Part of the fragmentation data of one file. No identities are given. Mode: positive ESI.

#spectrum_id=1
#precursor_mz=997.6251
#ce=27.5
No.|Mass|height
1|86.0971|15
2|104.1074|2
3|125.0002|6
4|184.0735|100
5|520.3402|38

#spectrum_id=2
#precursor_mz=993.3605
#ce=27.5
No.|Mass|height
1|135.0433|2
2|145.0275|2
3|163.0390|20
4|285.1237|10
5|362.1859|8
6|378.1797|2
7|380.1974|9
8|406.1763|64
9|408.1919|12
10|422.2072|3
11|426.2026|4
12|436.1869|2
13|452.1818|92
14|482.1906|2
15|557.2388|4
16|575.2502|7
17|621.2568|16
18|963.3552|3
19|993.3614|100

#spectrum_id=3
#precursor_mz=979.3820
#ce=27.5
No.|Mass|height
1|163.0390|22
2|285.1237|12
3|362.1861|5
4|380.1971|10
5|390.1805|2
6|391.1519|4
7|406.1763|70
8|408.1921|16
9|422.2069|2
10|426.2025|8
11|452.1817|100
12|482.1934|3
13|543.2615|3
14|561.2709|4
15|607.2772|10
16|824.2856|4
17|979.3817|90

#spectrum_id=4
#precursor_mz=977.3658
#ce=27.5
No.|Mass|height
1|260.0794|11
2|261.0865|16
3|287.1025|3
4|331.0940|2
5|362.1869|10
6|380.1973|41
7|390.1834|3
8|391.1530|3
9|392.1960|3
10|406.1765|100
11|418.1768|19
12|421.1040|3
13|436.1889|7
14|452.1828|3
15|543.2582|17
16|561.2723|36
17|573.2679|3
18|589.2666|4
19|591.2797|11
20|619.2806|4
21|738.2490|12
22|767.2933|47
23|797.2977|11
24|947.3508|3
25|977.3589|28

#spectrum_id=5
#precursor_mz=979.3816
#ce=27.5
No.|Mass|height
1|145.0285|2
2|163.0390|25
3|285.1235|14
4|362.1851|3
5|380.1974|9
6|391.1516|2
7|406.1764|67
8|408.1919|15
9|422.2075|2
10|426.2028|8
11|436.1884|2
12|452.1818|100
13|482.1927|3
14|543.2588|3
15|561.2716|5
16|607.2756|11
17|824.2855|5
18|949.3759|4
19|979.3820|100

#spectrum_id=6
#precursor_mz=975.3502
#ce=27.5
No.|Mass|height
1|147.0441|17
2|285.1229|14
3|362.1860|3
4|378.1814|2
5|380.1971|12
6|390.1857|2
7|391.1559|2
8|406.1762|89
9|408.1924|15
10|426.2035|9
11|436.1911|6
12|452.1815|100
13|482.1925|2
14|561.2679|5
15|607.2802|9
16|820.2524|10
17|889.3423|2
18|931.3610|8
19|945.3358|7
20|975.3516|97

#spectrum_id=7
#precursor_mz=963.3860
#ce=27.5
No.|Mass|height
1|103.0548|4
2|147.0443|11
3|285.1227|7
4|362.1858|4
5|380.1969|9
6|406.1762|57
7|408.1917|12
8|418.1760|2
9|426.2025|6
10|436.1861|6
11|452.1819|100
12|482.1909|6
13|543.2623|2
14|561.2703|10
15|590.2512|2
16|607.2767|20
17|616.2280|8
18|637.2930|4
19|646.2404|3
20|771.3223|3
21|801.3342|39
22|933.3785|3
23|963.3868|71

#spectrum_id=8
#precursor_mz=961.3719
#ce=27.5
No.|Mass|height
1|145.0288|4
2|163.0391|47
3|285.1233|42
4|391.1524|7
5|406.1763|86
6|408.1922|33
7|436.1889|5
8|452.1816|81
9|482.1950|4
10|824.2876|11
11|961.3709|100

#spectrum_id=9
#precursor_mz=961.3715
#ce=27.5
No.|Mass|height
1|163.0390|50
2|284.1158|3
3|285.1232|34
4|391.1519|6
5|406.1761|83
6|408.1920|36
7|436.1889|4
8|452.1817|100
9|482.1936|4
10|824.2808|6
11|961.3707|85

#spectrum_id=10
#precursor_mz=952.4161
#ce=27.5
No.|Mass|height
1|140.0344|100
2|542.3116|24
3|704.3630|10
4|952.4114|9

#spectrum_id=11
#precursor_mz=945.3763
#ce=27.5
No.|Mass|height
1|103.0549|5
2|147.0441|18
3|285.1236|13
4|406.1762|57
5|408.1923|19
6|418.1792|3
7|436.1872|12
8|452.1818|100
9|482.1916|8
10|598.2227|2
11|616.2308|10
12|646.2381|3
13|783.3231|24
14|945.3761|52

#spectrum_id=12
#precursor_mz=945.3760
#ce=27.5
No.|Mass|height
1|147.0444|5
2|167.0705|5
3|380.1969|26
4|382.2132|14
5|410.2092|10
6|426.2023|100
7|452.1819|4
8|456.2162|7
9|572.2413|7
10|590.2499|61
11|620.2599|18
12|782.3137|20
13|783.3228|37
14|915.3597|4
15|945.3770|53

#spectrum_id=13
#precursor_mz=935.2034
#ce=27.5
No.|Mass|height
1|208.8846|2
2|250.8958|7
3|250.9719|100
4|381.0807|3
5|593.0879|15

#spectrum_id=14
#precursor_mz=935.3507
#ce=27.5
No.|Mass|height
1|72.0814|2
2|85.0291|5
3|145.0290|3
4|145.0500|2
5|163.0390|100
6|413.1920|48

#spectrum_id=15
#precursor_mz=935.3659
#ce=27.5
No.|Mass|height
1|118.0654|3
2|132.0807|3
3|144.0809|7
4|146.0601|39
5|159.0916|4
6|188.0707|100
7|205.0974|42
8|371.1477|4

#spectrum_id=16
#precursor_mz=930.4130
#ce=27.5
No.|Mass|height
1|72.0816|3
2|145.0286|3
3|177.0547|10
4|221.0809|100
5|452.1812|4
6|900.4022|2
7|930.4127|25

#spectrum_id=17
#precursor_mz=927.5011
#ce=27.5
No.|Mass|height
1|160.0757|36
2|186.0914|100
3|187.0992|48
4|217.1335|5
5|218.1414|52
6|464.2546|88
7|927.5021|5

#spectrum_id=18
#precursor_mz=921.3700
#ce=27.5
No.|Mass|height
1|85.0291|5
2|127.0392|2
3|145.0284|3
4|163.0390|100
5|413.1920|46

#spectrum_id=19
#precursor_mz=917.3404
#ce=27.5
No.|Mass|height
1|72.0816|2
2|85.0291|4
3|145.0283|2
4|145.0495|2
5|163.0390|100
6|234.1130|2
7|413.1920|47

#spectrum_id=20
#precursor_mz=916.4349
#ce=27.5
No.|Mass|height
1|72.0817|5
2|145.0286|4
3|177.0547|9
4|221.0810|100
5|452.1819|4
6|466.1990|2
7|886.4236|2
8|916.4343|32

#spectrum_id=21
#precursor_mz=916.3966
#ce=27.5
No.|Mass|height
1|72.0817|4
2|131.0493|2
3|163.0390|13
4|207.0653|100
5|221.0809|18
6|244.1438|2
7|261.1709|7
8|262.1734|3
9|406.1759|4
10|452.1818|12
11|621.2554|4
12|886.3921|3
13|916.4007|34

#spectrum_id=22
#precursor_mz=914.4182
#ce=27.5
No.|Mass|height
1|72.0816|5
2|145.0284|3
3|177.0544|10
4|221.0809|100
5|382.2121|8
6|426.2022|7
7|440.2186|2
8|884.4011|3
9|914.4182|30

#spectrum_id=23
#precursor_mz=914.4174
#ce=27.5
No.|Mass|height
1|72.0816|5
2|104.1071|2
3|145.0282|2
4|163.0392|2
5|177.0547|8
6|221.0809|100
7|382.2126|12
8|426.2025|11
9|440.2201|3
10|456.2125|2
11|884.4145|4
12|914.4211|37

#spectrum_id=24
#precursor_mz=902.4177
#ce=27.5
No.|Mass|height
1|72.0816|9
2|104.1072|3
3|163.0390|15
4|207.0652|100
5|406.1754|5
6|408.1910|2
7|420.1918|2
8|452.1816|22
9|466.1994|2
10|607.2775|3
11|872.4069|2
12|902.4192|42

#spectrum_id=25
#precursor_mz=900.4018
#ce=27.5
No.|Mass|height
1|72.0816|14
2|206.0577|3
3|221.0812|9
4|362.1862|9
5|380.1969|22
6|390.1832|6
7|391.1536|8
8|406.1760|100
9|436.1875|7
10|543.2613|13
11|561.2708|28
12|591.2800|2
13|900.4037|75

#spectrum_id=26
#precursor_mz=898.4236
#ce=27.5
No.|Mass|height
1|72.0816|3
2|145.0285|4
3|177.0547|10
4|221.0809|100
5|406.1750|2
6|452.1817|6
7|868.4125|3
8|898.4229|26

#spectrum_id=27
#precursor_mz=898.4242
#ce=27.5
No.|Mass|height
1|72.0816|6
2|104.1071|2
3|145.0283|4
4|177.0546|11
5|221.0810|100
6|382.2122|3
7|420.1949|2
8|426.2045|3
9|452.1805|6
10|868.4189|3
11|898.4238|29

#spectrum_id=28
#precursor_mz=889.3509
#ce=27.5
No.|Mass|height
1|70.0654|3
2|147.0443|15
3|163.0378|2
4|285.1237|12
5|362.1878|4
6|378.1814|3
7|380.1974|9
8|390.1819|2
9|391.1534|3
10|406.1763|80
11|408.1926|14
12|426.2005|6
13|452.1819|100
14|543.2595|3
15|561.2718|4
16|607.2725|5
17|704.2419|4
18|734.2578|6
19|859.3302|4
20|889.3502|78

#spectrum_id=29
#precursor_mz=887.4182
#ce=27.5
No.|Mass|height
1|72.0816|12
2|89.1080|6
3|145.0286|2
4|163.0389|26
5|233.1283|8
6|234.1124|7
7|261.1721|3
8|285.1226|5
9|362.1877|4
10|380.1959|9
11|390.1813|6
12|406.1761|61
13|408.1920|11
14|418.1750|5
15|426.2018|5
16|436.1864|4
17|452.1817|94
18|482.1944|3
19|543.2621|3
20|545.2767|5
21|561.2710|10
22|607.2757|9
23|857.4071|8
24|887.4180|100

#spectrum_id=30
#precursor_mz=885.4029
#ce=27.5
No.|Mass|height
1|70.0659|24
2|72.0816|9
3|163.0391|11
4|181.0497|12
5|233.1045|10
6|250.1313|11
7|260.0792|18
8|261.0871|100
9|287.1028|42
10|301.1167|8
11|313.0827|5
12|331.0916|24
13|367.1236|5
14|378.1826|8
15|392.1968|10
16|393.1079|12
17|395.1234|24
18|395.1953|15
19|398.1692|8
20|403.0904|8
21|406.1755|16
22|421.1037|31
23|436.1884|5
24|574.2806|5
25|592.2896|13
26|637.2888|36
27|646.2895|47
28|885.4035|85

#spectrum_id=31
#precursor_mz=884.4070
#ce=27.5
No.|Mass|height
1|72.0816|9
2|104.1074|3
3|163.0390|15
4|207.0653|100
5|285.1233|2
6|406.1759|12
7|408.1917|5
8|420.1927|3
9|452.1814|26
10|466.1975|4
11|854.3992|3
12|884.4084|35

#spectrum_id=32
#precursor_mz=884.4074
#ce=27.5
No.|Mass|height
1|72.0816|5
2|163.0390|13
3|207.0653|100
4|406.1758|7
5|408.1913|3
6|452.1817|23
7|854.3983|4
8|884.4080|32

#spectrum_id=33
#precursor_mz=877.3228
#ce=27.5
No.|Mass|height
1|72.0817|4
2|89.1079|3
3|145.0285|10
4|177.0547|100
5|248.1277|7
6|265.1547|47

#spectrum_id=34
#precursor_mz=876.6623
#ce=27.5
No.|Mass|height
1|86.1229|15
2|89.0604|78
3|123.9492|17
4|177.1123|15
5|231.7969|20
6|313.3138|15
7|407.9973|17
8|876.6583|100

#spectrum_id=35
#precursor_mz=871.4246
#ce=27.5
No.|Mass|height
1|70.0659|15
2|72.0816|23
3|84.0816|6
4|89.1078|4
5|118.8352|2
6|163.0391|42
7|220.0973|9
8|221.0817|3
9|222.1134|2
10|233.1290|9
11|234.1122|4
12|285.1245|2
13|362.1866|9
14|380.1945|13
15|382.2127|2
16|390.1801|9
17|406.1762|66
18|407.0766|2
19|408.1916|11
20|426.2013|4
21|436.1863|10
22|452.1821|98
23|482.1941|7
24|545.2759|23
25|591.2801|20
26|841.4160|13
27|849.2619|2
28|871.4299|100

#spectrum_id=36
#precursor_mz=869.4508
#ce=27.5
No.|Mass|height
1|85.0655|49
2|134.0221|6
3|197.2111|7
4|207.8256|6
5|237.1504|7
6|869.4507|100

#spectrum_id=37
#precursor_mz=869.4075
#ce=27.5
No.|Mass|height
1|70.0660|2
2|72.0817|10
3|85.0291|2
4|89.1078|2
5|163.0390|22
6|234.1137|5
7|259.1449|6
8|380.1971|51
9|382.2119|29
10|392.1976|4
11|406.1761|19
12|408.1930|6
13|410.2080|9
14|426.2024|100
15|436.1867|4
16|452.1810|19
17|456.2135|9
18|676.3348|16
19|706.3467|18
20|732.3240|16
21|839.3976|6
22|869.4088|82

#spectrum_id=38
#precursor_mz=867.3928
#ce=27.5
No.|Mass|height
1|70.0659|1
2|72.0817|1
3|164.0711|5
4|170.0961|1
5|216.1263|1
6|380.1977|2
7|404.1617|1
8|405.1685|1
9|406.1759|19
10|407.1853|2
11|425.1939|1
12|445.1401|14
13|452.1796|1
14|506.1723|1
15|538.1992|1
16|540.2137|5
17|542.2332|4
18|550.1989|2
19|566.1922|46
20|568.2082|23
21|586.2174|5
22|596.2003|2
23|612.1978|20
24|633.0089|1
25|642.2122|2
26|730.3091|2
27|835.6992|1
28|867.3928|100

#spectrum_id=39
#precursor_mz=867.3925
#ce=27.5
No.|Mass|height
1|72.0815|21
2|86.0967|6
3|161.0229|10
4|181.0488|5
5|221.8923|6
6|222.0085|5
7|380.1980|11
8|406.1770|100
9|426.2080|7
10|452.1809|72
11|867.3900|69

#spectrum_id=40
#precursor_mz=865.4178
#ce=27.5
No.|Mass|height
1|72.0816|4
2|89.1080|4
3|145.0287|9
4|177.0548|100
5|248.1280|7
6|265.1547|52

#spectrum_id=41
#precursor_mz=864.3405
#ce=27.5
No.|Mass|height
1|84.0563|50
2|208.1445|5
3|226.1550|100

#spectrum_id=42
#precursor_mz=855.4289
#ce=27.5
No.|Mass|height
1|72.0816|12
2|89.1082|5
3|119.0501|2
4|147.0441|41
5|217.1344|8
6|218.1178|10
7|221.0815|9
8|235.1453|2
9|285.1240|2
10|362.1880|7
11|380.1980|8
12|390.1820|7
13|406.1761|58
14|407.1818|6
15|408.1906|14
16|418.1779|5
17|426.2049|3
18|436.1853|2
19|452.1816|86
20|482.1922|2
21|529.2786|3
22|545.2761|16
23|590.7418|2
24|591.2793|15
25|825.4181|12
26|855.4290|100

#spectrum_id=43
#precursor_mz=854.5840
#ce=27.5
No.|Mass|height
1|89.0602|53
2|103.9422|21
3|121.0650|28
4|545.6245|28
5|854.5786|100

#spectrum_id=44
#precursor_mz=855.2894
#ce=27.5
No.|Mass|height
1|141.0531|2
2|161.0602|3
3|167.0711|2
4|185.0427|5
5|189.0528|7
6|193.0869|2
7|215.0682|5
8|216.0768|5
9|217.0832|12
10|219.0656|3
11|223.0610|3
12|227.0535|6
13|233.0787|3
14|234.0863|43
15|235.0941|3
16|271.0437|7
17|365.1205|2
18|379.1360|71
19|379.1827|2
20|395.1323|3
21|415.0877|2
22|445.1835|3
23|607.2358|5
24|649.2474|7
25|693.2390|12
26|714.8235|2
27|811.3002|3
28|855.2900|100

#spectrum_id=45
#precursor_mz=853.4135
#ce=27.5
No.|Mass|height
1|72.0816|18
2|89.1081|8
3|119.0494|3
4|147.0442|53
5|218.1182|9
6|259.1457|6
7|285.1246|9
8|380.1969|52
9|382.2127|27
10|406.1759|49
11|408.1898|13
12|410.2094|9
13|426.2025|96
14|436.1864|3
15|438.2066|2
16|452.1815|71
17|456.2167|8
18|482.1929|7
19|660.3390|15
20|690.3497|17
21|716.3310|9
22|823.4042|20
23|853.4139|100

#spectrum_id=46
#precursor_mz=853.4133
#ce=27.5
No.|Mass|height
1|72.0816|9
2|89.1080|5
3|119.0484|3
4|147.0442|53
5|217.1337|9
6|218.1180|11
7|235.1434|3
8|285.1234|15
9|378.1796|3
10|380.1961|3
11|390.1817|8
12|406.1764|100
13|408.1919|22
14|418.1762|8
15|426.2010|3
16|436.1866|11
17|452.1819|100
18|482.1942|5
19|823.4045|7
20|853.4135|77

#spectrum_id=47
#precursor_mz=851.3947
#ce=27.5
No.|Mass|height
1|109.8724|2
2|113.9589|3
3|125.8557|3
4|136.8302|2
5|160.0760|34
6|170.0967|16
7|171.1055|3
8|186.0914|100
9|187.0991|20
10|217.1328|3
11|218.1411|5
12|851.4011|30

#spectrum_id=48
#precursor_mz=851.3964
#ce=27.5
No.|Mass|height
1|160.0759|36
2|186.0915|100
3|187.0995|24
4|218.1419|15
5|317.1849|2
6|851.3936|37

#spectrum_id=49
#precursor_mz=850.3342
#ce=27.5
No.|Mass|height
1|85.0291|5
2|97.0290|2
3|109.0289|2
4|127.0391|3
5|161.0596|3
6|163.0750|2
7|167.0703|100
8|181.0861|2
9|193.0860|21
10|211.0965|21
11|213.1120|5
12|319.1176|2
13|423.1268|3
14|441.1391|2

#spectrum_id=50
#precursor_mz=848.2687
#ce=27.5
No.|Mass|height
1|152.0567|100
2|284.0988|17

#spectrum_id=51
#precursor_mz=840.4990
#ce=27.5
No.|Mass|height
1|59.0500|37
2|63.9819|17
3|103.0760|36
4|239.0943|26
5|840.4998|100

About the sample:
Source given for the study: Selaginella moellendorffii
Mass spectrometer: Q Exactive
Project: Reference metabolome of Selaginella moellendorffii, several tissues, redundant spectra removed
